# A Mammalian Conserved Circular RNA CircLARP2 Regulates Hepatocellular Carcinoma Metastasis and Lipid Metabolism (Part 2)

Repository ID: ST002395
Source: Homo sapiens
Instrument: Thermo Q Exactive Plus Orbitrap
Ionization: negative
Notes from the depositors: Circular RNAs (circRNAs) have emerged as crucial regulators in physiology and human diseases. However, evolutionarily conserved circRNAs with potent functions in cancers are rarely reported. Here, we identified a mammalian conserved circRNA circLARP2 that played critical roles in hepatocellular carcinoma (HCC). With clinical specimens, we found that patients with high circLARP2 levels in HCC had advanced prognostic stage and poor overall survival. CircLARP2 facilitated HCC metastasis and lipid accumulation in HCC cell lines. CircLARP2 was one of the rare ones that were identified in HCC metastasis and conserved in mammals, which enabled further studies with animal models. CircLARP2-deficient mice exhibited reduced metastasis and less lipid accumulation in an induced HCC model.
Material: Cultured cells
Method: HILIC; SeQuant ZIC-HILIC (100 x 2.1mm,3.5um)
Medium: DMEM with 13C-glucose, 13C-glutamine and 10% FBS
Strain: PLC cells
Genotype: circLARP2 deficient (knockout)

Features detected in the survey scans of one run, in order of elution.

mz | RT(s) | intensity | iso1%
784.572 | 540 | 2.5e5 | -
782.565 | 540 | 1.6e5 | -
783.568 | 540 | 1.6e5 | -
779.554 | 540 | 6.1e5 | 49
789.588 | 540 | 5.8e5 | 61
793.602 | 540 | 3.1e5 | 52
797.615 | 540 | 2.0e5 | 69
801.629 | 540 | 1.7e5 | 47
799.622 | 542 | 2.0e5 | -
708.498 | 542 | 1.4e5 | 45
746.537 | 543 | 1.4e5 | -
751.553 | 543 | 3.9e5 | 60
747.540 | 543 | 2.0e5 | -
767.534 | 544 | 8.4e5 | 53
741.518 | 544 | 7.7e5 | 56
749.546 | 544 | 3.3e5 | -
750.548 | 544 | 2.8e5 | -
748.543 | 544 | 2.5e5 | -
755.566 | 544 | 1.5e5 | 39
776.544 | 544 | 5.6e5 | -
802.561 | 545 | 5.5e5 | 49
772.528 | 545 | 4.9e5 | 52
815.604 | 545 | 4.2e5 | 55
749.522 | 545 | 4.1e5 | 41
813.598 | 545 | 3.8e5 | 74
831.586 | 545 | 2.7e5 | 46
812.594 | 545 | 2.6e5 | -
811.591 | 545 | 2.4e5 | -
759.557 | 545 | 2.3e5 | 52
828.576 | 545 | 1.9e5 | 55
775.536 | 545 | 1.9e5 | -
757.549 | 545 | 1.8e5 | 56
819.618 | 545 | 1.8e5 | -
810.588 | 545 | 1.6e5 | -
757.599 | 547 | 5.2e5 | 48
755.593 | 547 | 4.4e5 | 52
763.620 | 547 | 1.4e5 | 49
753.587 | 547 | 2.4e5 | 56
718.522 | 548 | 4.7e5 | 61
761.613 | 548 | 2.8e5 | -
568.495 | 548 | 1.9e5 | 44
731.565 | 548 | 1.7e5 | 46
723.539 | 548 | 2.1e5 | -
691.502 | 549 | 6.1e5 | 55
810.565 | 549 | 5.8e5 | 49
701.536 | 549 | 4.7e5 | 66
699.530 | 549 | 4.3e5 | -
727.552 | 549 | 3.8e5 | 72
698.526 | 549 | 3.7e5 | -
700.533 | 549 | 3.7e5 | -
724.542 | 549 | 3.6e5 | -
726.549 | 549 | 3.3e5 | -
725.545 | 549 | 3.2e5 | -
697.523 | 549 | 2.7e5 | -
696.520 | 549 | 2.6e5 | -
705.549 | 549 | 2.5e5 | 45
722.536 | 549 | 2.4e5 | -
836.580 | 549 | 2.1e5 | 52
694.512 | 549 | 1.8e5 | -
695.516 | 549 | 1.5e5 | -
711.570 | 549 | 1.5e5 | 53
857.603 | 550 | 1.4e5 | 52
833.593 | 550 | 1.3e5 | 71
831.587 | 551 | 4.5e5 | 52
828.577 | 551 | 3.9e5 | 54
841.620 | 551 | 2.7e5 | 60
839.615 | 551 | 2.3e5 | -
840.617 | 551 | 2.3e5 | -
837.610 | 551 | 1.5e5 | -
845.633 | 551 | 1.4e5 | 39
743.534 | 552 | 8.9e5 | 45
116.928 | 552 | 5.9e5 | -
134.894 | 552 | 2.6e5 | -
112.985 | 552 | 8.4e5 | 2
116.921 | 552 | 4.2e5 | -
808.512 | 552 | 1.4e5 | 51
118.030 | 552 | 1.9e5 | -
793.546 | 552 | 1.3e5 | 55
790.538 | 552 | 4.2e5 | 60
786.565 | 552 | 2.5e5 | 53
767.534 | 553 | 2.6e5 | 59
838.598 | 553 | 2.0e5 | -
760.550 | 553 | 6.9e5 | 41
819.586 | 553 | 2.1e5 | 52
816.573 | 553 | 1.6e5 | 56
803.604 | 555 | 3.7e5 | 54
798.587 | 555 | 1.8e5 | -
807.618 | 555 | 1.5e5 | 53
796.581 | 555 | 1.4e5 | -
793.571 | 555 | 4.8e5 | 52
790.562 | 555 | 4.2e5 | 51
801.597 | 555 | 3.1e5 | 77
800.594 | 555 | 2.2e5 | -
799.590 | 555 | 2.2e5 | -
729.536 | 556 | 1.5e5 | -
848.454 | 556 | 1.4e5 | 60
735.557 | 556 | 7.0e5 | 49
733.550 | 556 | 6.1e5 | 60
822.439 | 556 | 4.4e5 | 60
731.543 | 556 | 3.8e5 | 75
739.570 | 556 | 2.7e5 | 30
730.539 | 556 | 1.6e5 | -
134.894 | 557 | 1.8e5 | -
786.566 | 557 | 4.5e5 | 54
812.582 | 557 | 1.7e5 | -
752.521 | 557 | 3.4e5 | 55
790.502 | 557 | 2.5e5 | 50
393.374 | 557 | 1.4e5 | 34
788.580 | 558 | 2.0e5 | -
121.029 | 558 | 1.4e5 | -
774.606 | 559 | 1.9e5 | -
772.599 | 559 | 1.5e5 | -
779.622 | 559 | 1.4e5 | 47
762.566 | 559 | 7.4e5 | 49
765.575 | 559 | 3.3e5 | 51
775.609 | 559 | 2.6e5 | 54
773.603 | 559 | 2.1e5 | -
383.412 | 559 | 1.5e5 | 26
771.596 | 559 | 1.4e5 | -
795.556 | 560 | 2.7e5 | 59
371.371 | 560 | 2.3e5 | 27
803.581 | 560 | 2.1e5 | -
373.378 | 560 | 2.0e5 | 24
802.579 | 560 | 1.8e5 | -
801.574 | 560 | 1.8e5 | -
800.571 | 560 | 1.7e5 | -
805.589 | 560 | 1.7e5 | 78
381.405 | 560 | 1.5e5 | 34
749.582 | 561 | 4.8e5 | 49
102.932 | 561 | 3.4e5 | -
731.534 | 561 | 2.8e5 | -
131.944 | 561 | 2.2e5 | 11
159.975 | 561 | 1.8e5 | 11
683.534 | 561 | 1.6e5 | -
680.524 | 561 | 1.5e5 | -
728.523 | 561 | 4.0e5 | 56
682.531 | 561 | 1.8e5 | -
812.581 | 561 | 1.8e5 | 49
685.541 | 561 | 1.8e5 | 66
740.485 | 561 | 1.3e5 | 51
675.507 | 562 | 3.2e5 | 38
684.538 | 562 | 1.8e5 | -
702.506 | 562 | 3.5e5 | 49
705.517 | 562 | 1.7e5 | 63
586.524 | 562 | 3.7e5 | -
788.581 | 562 | 3.3e5 | 50
791.592 | 562 | 2.4e5 | 45
761.578 | 562 | 2.0e5 | -
801.625 | 562 | 1.5e5 | 42
572.481 | 563 | 2.2e5 | 41
604.584 | 563 | 3.5e5 | 56
536.505 | 563 | 2.0e5 | 42
596.557 | 563 | 9.0e5 | 39
588.530 | 563 | 7.4e5 | 50
598.564 | 563 | 4.3e5 | 58
602.577 | 563 | 3.9e5 | 62
600.571 | 563 | 3.5e5 | -
601.574 | 563 | 2.6e5 | -
606.591 | 563 | 2.6e5 | 60
608.598 | 563 | 1.7e5 | 43
587.527 | 563 | 1.6e5 | -
854.592 | 563 | 3.6e5 | 57
608.526 | 563 | 2.3e5 | 48
857.603 | 563 | 2.1e5 | 50
777.552 | 564 | 1.4e5 | 59
724.529 | 564 | 5.0e5 | -
181.054 | 564 | 4.9e5 | 8
774.543 | 564 | 2.9e5 | 57
766.539 | 564 | 2.4e5 | 61
766.501 | 564 | 1.6e5 | 49
751.538 | 565 | 4.3e5 | 40
736.529 | 565 | 2.9e5 | 52
701.523 | 565 | 2.5e5 | 25
759.565 | 565 | 1.7e5 | 51
830.592 | 566 | 7.8e5 | 53
843.636 | 566 | 2.2e5 | 78
842.632 | 566 | 1.7e5 | -
847.649 | 566 | 1.7e5 | 60
841.629 | 566 | 1.6e5 | -
792.555 | 569 | 2.6e5 | 56
724.529 | 569 | 4.6e5 | 47
736.529 | 569 | 2.8e5 | 48
817.620 | 570 | 3.5e5 | -
820.630 | 570 | 1.5e5 | -
804.576 | 571 | 5.5e5 | 50
807.586 | 571 | 4.8e5 | 49
815.613 | 571 | 3.2e5 | -
816.617 | 571 | 2.7e5 | -
813.607 | 571 | 1.9e5 | -
821.633 | 571 | 1.8e5 | 48
812.604 | 571 | 1.7e5 | -
819.627 | 571 | 3.4e5 | -
780.587 | 571 | 2.8e5 | -
779.585 | 571 | 2.7e5 | -
781.591 | 571 | 2.7e5 | 70
814.610 | 571 | 2.6e5 | -
818.623 | 571 | 2.4e5 | -
776.577 | 571 | 2.3e5 | 79
866.465 | 571 | 1.4e5 | 71
774.540 | 572 | 3.4e5 | 53
